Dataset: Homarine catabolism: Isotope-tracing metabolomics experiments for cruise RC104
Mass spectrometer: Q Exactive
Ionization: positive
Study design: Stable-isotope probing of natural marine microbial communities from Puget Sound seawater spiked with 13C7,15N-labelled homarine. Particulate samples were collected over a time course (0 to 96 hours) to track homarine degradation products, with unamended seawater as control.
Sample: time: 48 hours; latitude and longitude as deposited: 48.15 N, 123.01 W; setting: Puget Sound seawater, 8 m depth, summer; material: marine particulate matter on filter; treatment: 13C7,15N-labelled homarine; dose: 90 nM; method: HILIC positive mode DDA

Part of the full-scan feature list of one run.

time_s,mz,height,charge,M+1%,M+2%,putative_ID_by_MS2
1377,312.9999,1.7e5,1,25,35,
1379,155.9817,1.9e5,1,15,-,
1379,182.0314,1.2e5,-,-,-,
1379,168.0435,9.8e4,-,-,-,
1380,181.0307,5.1e5,1,4,27,
1380,225.0204,9.1e4,-,-,-,
1382,141.0507,2.4e6,1,4,15,
1383,119.0397,1.1e5,-,-,-,
1384,125.0379,1.3e6,-,-,-,
1384,100.0247,9.0e5,1,12,15,
1384,259.1472,5.1e5,1,13,-,
1384,124.0436,3.8e5,1,17,-,
1384,158.0148,8.2e4,-,-,-,
1386,97.9917,1.3e6,-,-,-,
1386,124.0412,1.1e6,-,-,-,
1386,118.0351,1.4e5,1,16,18,
1386,167.0468,8.9e4,-,-,-,
1386,237.9871,8.4e4,-,-,-,
1386,84.0118,7.8e4,-,-,-,
1387,166.0460,7.3e5,1,5,-,
1387,142.0516,3.1e5,-,-,-,
1387,116.0021,1.5e5,-,-,-,
1389,82.0143,4.2e5,-,-,-,
1391,244.9343,9.0e4,1,27,29,
1393,182.0235,1.3e5,-,-,-,
1393,284.9266,1.0e5,-,-,-,
1393,143.0300,8.7e4,-,-,-,
1394,74.0970,2.8e6,1,5,-,
1394,96.0812,1.7e5,-,-,-,
1398,122.0064,1.5e6,-,-,-,
1398,137.9837,3.3e5,-,-,-,
1399,96.9577,2.3e5,-,-,-,
1399,124.0039,2.2e5,-,-,-,
1401,216.0852,4.1e5,-,-,-,
1401,163.0326,2.5e5,1,15,15,
1403,165.0119,1.5e5,-,-,-,
1404,120.9723,1.7e6,1,14,15,
1404,203.9554,2.3e5,-,-,-,
1404,161.9986,2.0e5,1,17,-,
1404,113.1075,1.5e6,-,-,-,C6H13N2+
1404,123.0071,2.0e5,-,-,-,
1404,98.0968,8.2e4,-,-,-,
1405,160.9646,8.9e4,-,-,-,
1406,140.9713,1.2e5,-,-,-,
1406,128.9259,9.0e4,-,-,-,
1407,162.9289,5.5e5,-,-,-,
1407,136.9496,2.2e5,-,-,-,
1408,186.9439,2.8e6,-,-,-,
1408,188.9414,3.8e5,-,-,-,
1408,187.9779,1.0e5,-,-,-,
1408,189.9571,9.4e4,-,-,-,
1408,180.9637,8.9e4,-,-,-,
1411,484.8949,9.5e4,-,-,-,
1412,227.9370,2.0e5,-,-,-,
1412,163.9778,8.2e4,-,-,-,
1413,226.9362,1.6e6,1,2,-,
1413,252.9155,4.9e5,-,-,-,
1413,294.9055,2.9e5,-,-,-,
1414,94.5462,1.4e5,-,-,-,
1414,229.9496,1.2e5,-,-,-,
1414,352.8752,8.4e4,-,-,-,
1414,202.9213,7.4e5,-,-,-,
1414,95.0495,5.3e5,-,-,-,
1415,268.8930,4.8e5,-,-,-,
1415,293.9083,2.2e5,-,-,-,
1417,128.9625,5.6e5,-,-,-,
1417,128.9802,1.5e5,-,-,-,
1417,359.8804,1.4e5,-,-,-,
1418,308.8854,2.5e5,-,-,-,
1418,228.9338,2.3e5,-,-,-,
1418,374.8573,1.8e5,-,-,-,
1418,65.0198,1.3e5,-,-,-,
1418,129.3319,9.1e4,-,-,-,
1418,128.5766,8.8e4,-,-,-,
1419,424.8516,2.6e5,1,17,24,
1420,95.0495,5.8e5,-,-,-,
1420,102.0341,1.6e5,-,-,-,
1420,62.9855,1.2e5,-,-,-,
1421,187.9447,3.3e5,-,-,-,
1421,465.8453,1.1e5,-,-,-,
1421,414.8495,9.5e4,-,-,-,
1422,128.9439,6.1e5,-,-,-,
1422,62.9791,1.0e5,-,-,-,
1423,334.8647,1.0e5,-,-,-,
1423,128.9259,1.5e5,-,-,-,
1427,308.8855,2.2e5,-,-,-,
1428,128.9264,1.7e5,-,-,-,
1428,519.8378,1.0e5,-,-,-,
1428,91.5428,8.4e4,-,-,-,
1429,215.0889,8.3e4,-,-,-,
1430,128.9803,1.8e5,-,-,-,
1430,676.7722,8.8e4,-,-,-,
1431,65.0198,1.8e5,-,-,-,
1431,94.5471,1.2e5,-,-,-,
1432,129.3327,2.6e5,-,-,-,
1433,399.8731,7.8e4,-,-,-,
1434,95.0495,6.6e5,-,-,-,
1436,402.8695,1.2e5,-,-,-,
1437,129.3330,3.2e5,-,-,-,
1437,129.0896,7.8e4,-,-,-,
1438,111.0393,1.0e5,-,-,-,
1439,74.0606,3.9e5,-,-,-,
1441,202.9214,4.4e5,-,-,-,
1442,128.9805,1.8e5,-,-,-,
1442,128.9257,1.4e5,-,-,-,
1443,65.0198,2.4e5,-,-,-,
1443,442.8619,7.9e4,-,-,-,
1444,477.8393,8.0e4,-,-,-,
1445,202.9213,5.2e5,-,-,-,
1446,128.5755,3.3e5,-,-,-,
1446,129.3332,3.0e5,-,-,-,
1446,545.8601,9.3e4,-,-,-,
1446,561.8284,9.2e4,-,-,-,
1447,308.8855,2.3e5,-,-,-,
1447,128.9803,1.9e5,-,-,-,
1447,644.8386,9.5e4,-,-,-,
1447,91.5428,8.8e4,-,-,-,
1448,130.9576,1.3e6,-,-,-,
1448,128.9784,1.7e5,-,-,-,
1448,854.7933,9.4e4,-,-,-,
1449,202.9213,3.8e5,-,-,-,
1449,813.7744,9.6e4,-,-,-,
1449,215.0889,9.6e4,-,-,-,
1450,128.9379,1.0e5,-,-,-,
1451,224.9122,1.0e5,-,-,-,
1451,556.8512,8.7e4,-,-,-,
1451,656.8007,8.6e4,-,-,-,
1451,216.0960,8.5e4,-,-,-,
1452,113.1075,1.2e6,-,-,-,C6H13N2+
1453,729.7928,8.5e4,-,-,-,
1454,644.3395,1.1e5,2,88,-,
1454,609.8334,1.1e5,-,-,-,
1454,202.9214,4.4e5,-,-,-,
1454,128.9802,2.2e5,-,-,-,
1454,215.0874,8.5e4,-,-,-,
1454,611.3667,7.8e4,-,-,-,
1455,129.3325,2.3e5,-,-,-,
1455,73.5324,8.1e4,-,-,-,
1456,569.3754,1.0e5,-,-,-,
1456,531.8316,7.9e4,-,-,-,
1457,874.8045,2.1e5,-,-,-,
1457,572.8058,7.8e4,-,-,-,
1458,603.8178,1.1e5,-,-,-,
1458,128.9321,9.1e4,-,-,-,
1459,477.8390,1.0e5,-,-,-,
1459,725.3175,9.1e4,-,-,-,
1460,95.0495,8.0e5,-,-,-,
1461,538.8764,1.2e5,-,-,-,
1461,714.8265,9.8e4,-,-,-,
1461,613.8390,8.4e4,-,-,-,
1461,504.8363,7.9e4,-,-,-,
1462,129.3331,3.7e5,-,-,-,
1463,126.1026,1.0e5,-,-,-,
1463,749.3330,9.4e4,-,-,-,
1463,64.9865,8.6e4,-,-,-,
1463,697.3212,8.5e4,-,-,-,
1463,65.0134,8.0e4,-,-,-,
1464,593.8316,8.9e4,1,58,-,
1464,725.3169,8.7e4,-,-,-,
1465,128.9720,8.5e4,-,-,-,
1465,524.8203,8.1e4,-,-,-,
1466,655.3304,1.3e5,-,-,-,
1466,519.8246,8.7e4,-,-,-,
1467,128.9262,2.0e5,-,-,-,
1467,215.0885,1.2e5,-,-,-,
1468,86.0843,8.3e4,-,-,-,
1468,128.9804,2.4e5,-,-,-,
1468,76.0399,1.2e5,-,-,-,
1468,129.0305,1.0e5,-,-,-,
1468,400.8696,8.8e4,-,-,-,
1469,824.7655,9.3e4,-,-,-,
1469,545.8605,9.2e4,-,-,-,
1470,253.9315,8.1e4,-,-,-,
1471,611.3662,8.0e4,-,-,-,
1472,202.9214,3.8e5,-,-,-,
1472,477.8464,1.3e5,-,-,-,
1472,215.0889,9.7e4,-,-,-,
1472,686.8315,9.5e4,-,-,-,
1472,624.3297,8.6e4,-,-,-,
1472,697.8228,8.9e4,-,-,-,
1472,118.0350,8.6e4,-,-,-,
1473,770.3126,2.4e5,-,-,-,
1473,886.7660,9.1e4,-,-,-,
1473,382.8664,8.9e4,-,-,-,
1474,823.2945,1.4e5,-,-,-,
1474,128.9370,1.1e5,-,-,-,
1474,83.5364,9.8e4,-,-,-,
1475,216.0962,9.7e4,-,-,-,
1476,625.8016,1.2e5,-,-,-,
1476,129.0895,1.1e5,-,-,-,
1476,709.7835,9.5e4,-,-,-,
1477,603.8195,2.4e5,-,-,-,
1477,571.8500,2.0e5,-,-,-,
1477,644.3397,1.6e5,-,-,-,
1477,866.7565,1.2e5,-,-,-,
1477,714.3263,8.9e4,-,-,-,
1477,433.8825,8.6e4,-,-,-,
1478,169.9491,3.3e5,-,-,-,
1478,128.9806,2.3e5,-,-,-,
1478,466.8554,1.9e5,-,-,-,
